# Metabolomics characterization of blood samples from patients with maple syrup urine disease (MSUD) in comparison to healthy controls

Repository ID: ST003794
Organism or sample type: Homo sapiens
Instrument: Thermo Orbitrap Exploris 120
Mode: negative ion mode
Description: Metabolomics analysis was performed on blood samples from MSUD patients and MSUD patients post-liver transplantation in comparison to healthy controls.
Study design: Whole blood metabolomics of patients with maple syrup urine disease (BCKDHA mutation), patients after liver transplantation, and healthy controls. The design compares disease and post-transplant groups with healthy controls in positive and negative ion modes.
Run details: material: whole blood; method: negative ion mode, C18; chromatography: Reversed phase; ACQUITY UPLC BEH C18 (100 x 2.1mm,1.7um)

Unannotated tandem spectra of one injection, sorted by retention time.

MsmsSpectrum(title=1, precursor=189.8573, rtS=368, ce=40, peak_list=[(61.9872,189),(143.8645,999),(145.8615,128),(161.8744,111),(189.8573,125)])

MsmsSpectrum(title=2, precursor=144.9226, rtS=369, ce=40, peak_list=[(61.9873,999)])

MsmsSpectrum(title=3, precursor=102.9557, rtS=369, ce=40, peak_list=[(50.6755,999),(65.4054,956),(69.7430,996)])

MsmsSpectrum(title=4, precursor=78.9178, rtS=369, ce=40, peak_list=[(78.9178,999),(78.9577,30)])

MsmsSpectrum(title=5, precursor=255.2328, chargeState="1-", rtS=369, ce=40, peak_list=[(74.0233,44),(138.9192,31),(219.8454,57),(255.2327,999)])

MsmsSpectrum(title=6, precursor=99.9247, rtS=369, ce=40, peak_list=[(54.3246,26),(54.4123,27),(99.9246,999)])

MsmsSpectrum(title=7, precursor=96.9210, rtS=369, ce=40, peak_list=[(78.9579,534),(96.9212,999)])

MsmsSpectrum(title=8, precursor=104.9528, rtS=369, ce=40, peak_list=[(53.2025,871),(54.2784,999),(57.0210,987),(60.4667,932),(96.9926,866)])

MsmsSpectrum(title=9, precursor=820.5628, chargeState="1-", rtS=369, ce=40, peak_list=[(61.9873,579),(78.9579,78),(92.9265,22),(168.0428,31),(281.2483,999),(282.2526,137),(303.0941,31),(506.3286,21),(770.5688,385),(771.5727,134)])

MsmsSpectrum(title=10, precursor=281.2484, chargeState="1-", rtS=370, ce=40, peak_list=[(80.0533,41),(92.9268,304),(150.8853,37),(183.0106,57),(281.2493,999)])

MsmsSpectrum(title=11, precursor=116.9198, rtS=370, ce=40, peak_list=[(99.9248,999),(100.9246,258),(101.9218,43)])

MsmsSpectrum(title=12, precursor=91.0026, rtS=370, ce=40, peak_list=[(59.1139,999)])

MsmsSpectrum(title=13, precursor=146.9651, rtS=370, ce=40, peak_list=[(61.9872,999),(120.9542,22),(146.9652,23)])

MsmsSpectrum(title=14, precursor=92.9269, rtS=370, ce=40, peak_list=[(80.0490,10),(92.9269,999)])

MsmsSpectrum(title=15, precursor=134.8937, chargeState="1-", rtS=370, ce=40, peak_list=[(78.9179,6),(99.9247,42),(134.8937,999)])

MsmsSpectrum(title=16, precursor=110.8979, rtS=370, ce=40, peak_list=[(59.4131,252),(68.9950,892),(110.8987,999)])

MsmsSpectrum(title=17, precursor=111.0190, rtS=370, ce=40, peak_list=[(68.9948,632),(98.9116,128),(111.0192,999)])

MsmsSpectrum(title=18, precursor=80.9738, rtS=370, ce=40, peak_list=[(80.8947,6),(80.9157,999)])

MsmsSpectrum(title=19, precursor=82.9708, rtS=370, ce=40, peak_list=[(50.0721,611),(50.9220,717),(60.0379,548),(62.9841,698),(80.0498,999),(80.0598,730)])

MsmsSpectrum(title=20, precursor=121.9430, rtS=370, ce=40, peak_list=[(61.9873,999),(121.9436,49)])

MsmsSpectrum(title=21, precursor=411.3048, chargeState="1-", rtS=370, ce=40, peak_list=[(61.9871,11),(89.0827,14),(141.1467,10),(212.7770,14),(290.2254,20),(303.1169,42),(346.2855,23),(347.2864,32),(353.1758,22),(411.3051,999)])

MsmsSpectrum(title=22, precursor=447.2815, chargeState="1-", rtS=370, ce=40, peak_list=[(51.2930,346),(70.8515,351),(80.1298,446),(92.7363,338),(217.6270,390),(225.5006,378),(303.0883,519),(411.3035,999),(447.2819,621)])

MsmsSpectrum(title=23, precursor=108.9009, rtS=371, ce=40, peak_list=[(52.2130,260),(55.1241,272),(56.4583,253),(72.7285,269),(83.5097,236),(85.6993,270),(93.4736,269),(108.9006,999)])

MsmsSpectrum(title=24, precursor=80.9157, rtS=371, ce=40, peak_list=[(80.9157,999)])

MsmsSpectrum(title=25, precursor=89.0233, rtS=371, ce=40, peak_list=[(71.0127,24),(87.0076,26),(89.0233,999)])

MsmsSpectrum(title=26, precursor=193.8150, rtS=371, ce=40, peak_list=[(158.8459,98),(160.8414,999),(193.8153,42)])

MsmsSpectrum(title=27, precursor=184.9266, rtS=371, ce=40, peak_list=[(61.9872,999),(63.9913,32),(100.9322,24),(125.0957,62),(139.8709,148),(141.0894,23),(141.8641,30),(184.9269,605)])

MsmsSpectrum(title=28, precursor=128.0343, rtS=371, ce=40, peak_list=[(61.9873,499),(115.0589,98),(128.0344,999)])

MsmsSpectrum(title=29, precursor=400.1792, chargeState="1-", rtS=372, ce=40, peak_list=[(61.9870,210),(92.9266,141),(170.0031,113),(183.0114,999),(184.0145,73),(194.0817,125),(197.0278,187),(198.0339,143),(211.0410,116),(239.0744,150),(255.0694,66),(269.0860,101),(283.0991,143),(297.1178,76),(311.1353,131),(325.1463,188),(337.1826,169),(400.1744,97)])

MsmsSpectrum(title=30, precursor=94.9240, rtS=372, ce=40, peak_list=[(78.9579,76),(94.9239,999)])

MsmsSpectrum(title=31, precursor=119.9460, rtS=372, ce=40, peak_list=[(61.9873,999),(119.9463,29)])

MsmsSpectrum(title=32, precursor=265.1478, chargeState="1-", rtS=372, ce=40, peak_list=[(78.9570,26),(92.9270,242),(96.9590,804),(98.9539,17),(136.8905,21),(150.8856,67),(208.8481,26),(265.1480,999)])

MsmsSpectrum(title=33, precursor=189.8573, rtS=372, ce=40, peak_list=[(61.9873,227),(102.9481,29),(143.8644,999),(144.8668,26),(145.8616,178),(161.8746,128),(189.8577,128)])

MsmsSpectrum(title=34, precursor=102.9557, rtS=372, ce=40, peak_list=[(53.2163,999)])

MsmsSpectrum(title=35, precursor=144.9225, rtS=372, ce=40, peak_list=[(61.9873,999),(100.9327,22),(115.9194,23)])

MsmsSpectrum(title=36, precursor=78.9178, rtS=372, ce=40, peak_list=[(78.9178,999),(78.9576,24)])

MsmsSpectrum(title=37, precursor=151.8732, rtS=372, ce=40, peak_list=[(78.9172,40),(92.9268,399),(94.9239,845),(110.9252,55),(118.8994,95),(120.8952,58),(151.8731,999)])

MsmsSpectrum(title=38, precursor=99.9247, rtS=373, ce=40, peak_list=[(97.4032,12),(99.9247,999)])

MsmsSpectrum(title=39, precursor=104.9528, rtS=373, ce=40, peak_list=[(57.0526,939),(68.9205,925),(68.9291,999),(73.8997,796),(82.1138,826),(92.0782,819),(101.1352,879)])

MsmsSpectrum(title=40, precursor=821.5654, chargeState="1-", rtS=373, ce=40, peak_list=[(61.9873,999),(78.9577,51),(80.1147,21),(168.0440,23),(212.0764,68),(281.2485,489),(282.2515,149),(283.2635,25),(303.1125,76),(770.5753,136),(771.5746,187),(772.5760,45)])

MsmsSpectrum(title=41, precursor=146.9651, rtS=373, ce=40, peak_list=[(61.9872,999)])

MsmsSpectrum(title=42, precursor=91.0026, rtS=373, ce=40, peak_list=[(91.0290,999)])

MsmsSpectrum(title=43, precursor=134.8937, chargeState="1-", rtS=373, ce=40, peak_list=[(61.9872,5),(99.9248,41),(134.8937,999)])

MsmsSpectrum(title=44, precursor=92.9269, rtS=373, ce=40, peak_list=[(92.9024,9),(92.9046,17),(92.9270,999),(93.0346,12)])

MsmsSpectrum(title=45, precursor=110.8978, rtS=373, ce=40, peak_list=[(65.5485,242),(68.9950,999),(110.8986,671)])

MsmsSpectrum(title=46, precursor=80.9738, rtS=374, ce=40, peak_list=[(80.9157,999),(80.9374,8)])

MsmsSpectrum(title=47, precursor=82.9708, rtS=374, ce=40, peak_list=[(69.4896,999)])

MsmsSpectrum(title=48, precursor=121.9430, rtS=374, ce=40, peak_list=[(61.9872,999),(63.9906,25),(94.0285,30),(121.9432,44)])

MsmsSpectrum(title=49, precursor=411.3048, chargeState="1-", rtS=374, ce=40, peak_list=[(160.8398,20),(183.0105,27),(213.8272,24),(213.8655,38),(289.2130,19),(303.0750,52),(311.1718,34),(347.2881,43),(348.2971,19),(353.1907,37),(411.3073,999)])

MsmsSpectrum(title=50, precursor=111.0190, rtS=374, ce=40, peak_list=[(65.6283,159),(67.2066,159),(68.9946,665),(71.8128,159),(111.0190,999)])

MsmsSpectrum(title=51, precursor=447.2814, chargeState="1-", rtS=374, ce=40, peak_list=[(50.1619,611),(80.1367,624),(160.2231,605),(257.3385,797),(329.2556,697),(411.3064,999)])

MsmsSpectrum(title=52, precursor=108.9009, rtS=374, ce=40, peak_list=[(67.9473,224),(79.6549,296),(108.9000,999)])

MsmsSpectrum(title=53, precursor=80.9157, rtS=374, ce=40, peak_list=[(80.9157,999)])

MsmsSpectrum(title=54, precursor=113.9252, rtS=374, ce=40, peak_list=[(97.9302,113),(99.9247,999),(99.9464,21),(113.9251,342)])

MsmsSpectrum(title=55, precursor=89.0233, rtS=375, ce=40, peak_list=[(71.0129,25),(80.1413,12),(87.0075,26),(89.0233,999)])

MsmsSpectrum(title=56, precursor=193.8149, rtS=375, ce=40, peak_list=[(158.8458,98),(160.8413,999),(193.8152,45)])

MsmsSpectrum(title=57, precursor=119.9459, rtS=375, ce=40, peak_list=[(61.9873,999),(119.9459,30)])

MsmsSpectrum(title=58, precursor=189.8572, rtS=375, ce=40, peak_list=[(61.9873,212),(143.8645,999),(145.8615,153),(161.8748,103),(187.9456,22),(189.8575,112)])

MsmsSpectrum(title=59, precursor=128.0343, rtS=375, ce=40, peak_list=[(50.3469,99),(61.9874,698),(74.8132,118),(80.1399,127),(122.4985,96),(128.0347,999)])

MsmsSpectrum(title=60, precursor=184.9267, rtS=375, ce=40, peak_list=[(61.9872,999),(63.0916,58),(100.9318,57),(125.0967,117),(139.8719,214),(184.9266,639)])

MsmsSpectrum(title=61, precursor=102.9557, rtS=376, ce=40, peak_list=[(61.9870,999),(80.1405,989)])

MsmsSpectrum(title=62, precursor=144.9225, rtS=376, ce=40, peak_list=[(61.9873,999)])

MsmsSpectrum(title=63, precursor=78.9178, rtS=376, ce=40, peak_list=[(78.9178,999),(78.9380,8),(78.9576,19)])

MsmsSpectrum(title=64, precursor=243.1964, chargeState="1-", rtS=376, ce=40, peak_list=[(61.9873,50),(92.9271,37),(94.9233,33),(100.9331,186),(115.9197,119),(158.9744,83),(162.8383,271),(164.8354,82),(195.1733,32),(197.1901,527),(198.1940,73),(243.1964,999)])

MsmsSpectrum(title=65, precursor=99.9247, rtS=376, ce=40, peak_list=[(57.5228,11),(73.5843,11),(77.2937,12),(82.5092,11),(99.9247,999)])

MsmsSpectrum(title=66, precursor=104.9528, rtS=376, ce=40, peak_list=[(50.0197,911),(53.9516,999)])

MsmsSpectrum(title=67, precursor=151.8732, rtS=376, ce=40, peak_list=[(92.9271,420),(94.9240,894),(118.8989,104),(151.8735,999)])

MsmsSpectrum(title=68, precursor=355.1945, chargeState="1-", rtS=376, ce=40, peak_list=[(59.0612,17),(69.9622,15),(85.9349,17),(119.9450,18),(183.0120,49),(185.9990,63),(199.0065,313),(200.0136,38),(213.0214,32),(297.1526,26),(355.1945,999)])

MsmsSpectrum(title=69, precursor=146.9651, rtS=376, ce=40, peak_list=[(61.9873,999)])

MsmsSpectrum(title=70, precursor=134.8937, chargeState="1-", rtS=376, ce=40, peak_list=[(99.9247,45),(100.9248,5),(134.8937,999)])

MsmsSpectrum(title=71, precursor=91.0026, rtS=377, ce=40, peak_list=[(60.2119,999)])

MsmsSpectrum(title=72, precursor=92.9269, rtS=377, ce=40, peak_list=[(88.9464,9),(92.9270,999)])

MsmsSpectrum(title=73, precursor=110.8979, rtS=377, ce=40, peak_list=[(68.9944,924),(90.3114,382),(110.8984,999)])

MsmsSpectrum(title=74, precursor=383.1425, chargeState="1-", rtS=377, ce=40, peak_list=[(162.8374,27),(183.0111,276),(184.0178,35),(303.0542,27),(303.1341,23),(325.1839,999),(326.1863,151),(327.1863,27),(383.1423,126)])
